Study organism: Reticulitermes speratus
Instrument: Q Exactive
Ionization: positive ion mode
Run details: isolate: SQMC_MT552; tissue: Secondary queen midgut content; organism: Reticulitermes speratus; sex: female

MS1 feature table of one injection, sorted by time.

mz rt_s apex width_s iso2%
307.256 2811 2.4e4 37 -
973.748 2813 8.8e4 8 -
801.696 2813 7.0e4 8 -
523.472 2813 2.5e4 18 -
304.192 2813 2.4e4 23 -
624.237 2813 2.4e4 48 -
280.162 2815 1.1e5 1536 -
360.991 2815 4.1e4 12 -
339.345 2815 3.9e4 27 -
235.190 2815 3.6e4 23 -
272.186 2815 2.2e4 14 -
357.300 2817 7.6e4 140 -
945.731 2817 6.7e4 8 -
954.678 2817 5.1e4 12 -
330.008 2817 4.7e4 51 -
577.520 2817 2.9e4 10 -
269.175 2817 2.8e4 164 -
222.170 2817 2.8e4 46 -
537.536 2817 2.8e4 38 -
281.247 2817 2.8e4 152 -
927.659 2817 2.5e4 16 -
304.303 2817 2.4e4 45 -
328.285 2817 2.4e4 61 -
334.882 2817 2.3e4 37 -
252.102 2817 2.2e4 24 -
848.703 2819 1.0e5 10 -
915.697 2819 5.9e4 12 -
702.537 2819 5.2e4 86 -
746.564 2819 5.0e4 30 -
321.247 2819 4.6e4 38 -
369.125 2819 4.4e4 28 -
762.220 2819 3.4e4 53 -
227.201 2819 3.1e4 40 -
245.138 2819 3.1e4 12 -
330.966 2819 2.9e4 28 -
241.180 2819 2.8e4 52 -
395.142 2819 2.2e4 39 -
394.294 2819 2.1e4 29 -
343.173 2821 7.2e4 803 -
304.230 2821 7.0e4 666 -
575.504 2821 6.9e4 14 -
241.204 2821 6.5e4 36 -
947.733 2821 4.1e4 14 -
633.958 2821 3.0e4 70 -
575.905 2821 3.0e4 14 -
306.264 2821 2.7e4 70 -
659.514 2821 2.6e4 33 -
252.997 2821 2.2e4 35 -
941.712 2823 3.8e4 14 -
615.487 2823 3.0e4 33 -
377.019 2823 2.6e4 67 -
790.590 2823 2.6e4 53 -
265.144 2823 2.4e4 45 -
764.785 2825 5.0e4 16 -
696.687 2825 5.0e4 22 -
697.691 2825 3.9e4 14 -
663.454 2825 2.7e4 29 -
250.119 2825 2.4e4 99 -
335.972 2825 2.3e4 61 -
947.746 2829 8.0e4 10 -
526.432 2829 7.1e4 86 -
388.342 2829 4.2e4 32 -
378.020 2829 4.1e4 195 -
436.180 2829 3.4e4 69 -
476.307 2829 2.6e4 90 -
258.243 2829 2.5e4 95 -
380.056 2829 2.4e4 44 -
359.993 2829 2.2e4 35 -
601.520 2831 1.1e5 8 -
251.200 2831 7.8e4 761 -
225.200 2831 6.1e4 8 -
603.535 2831 5.7e4 28 -
488.395 2831 4.2e4 45 -
293.884 2831 3.6e4 10 -
225.451 2831 3.4e4 8 -
916.569 2831 2.4e4 20 -
289.141 2831 2.2e4 14 -
394.353 2833 5.1e4 34 -
422.290 2833 3.7e4 40 -
328.081 2833 2.4e4 53 -
253.143 2833 2.4e4 24 -
272.186 2833 2.3e4 33 -
304.307 2833 2.2e4 50 -
563.504 2835 6.4e4 8 -
445.120 2835 5.8e4 181 -
251.128 2835 5.1e4 42 -
251.047 2835 3.2e4 85 -
279.184 2835 3.0e4 45 -
223.064 2835 2.8e4 42 -
262.165 2835 2.6e4 370 -
329.121 2837 5.5e4 505 -
233.093 2837 4.4e4 12 -
233.154 2837 3.3e4 26 -
237.137 2837 2.6e4 22 -
263.237 2837 2.1e4 29 -
304.234 2839 5.2e4 31 -
304.187 2839 2.2e4 26 -
831.685 2841 8.8e4 12 -
710.703 2843 4.4e4 12 -
530.870 2843 2.1e4 10 -
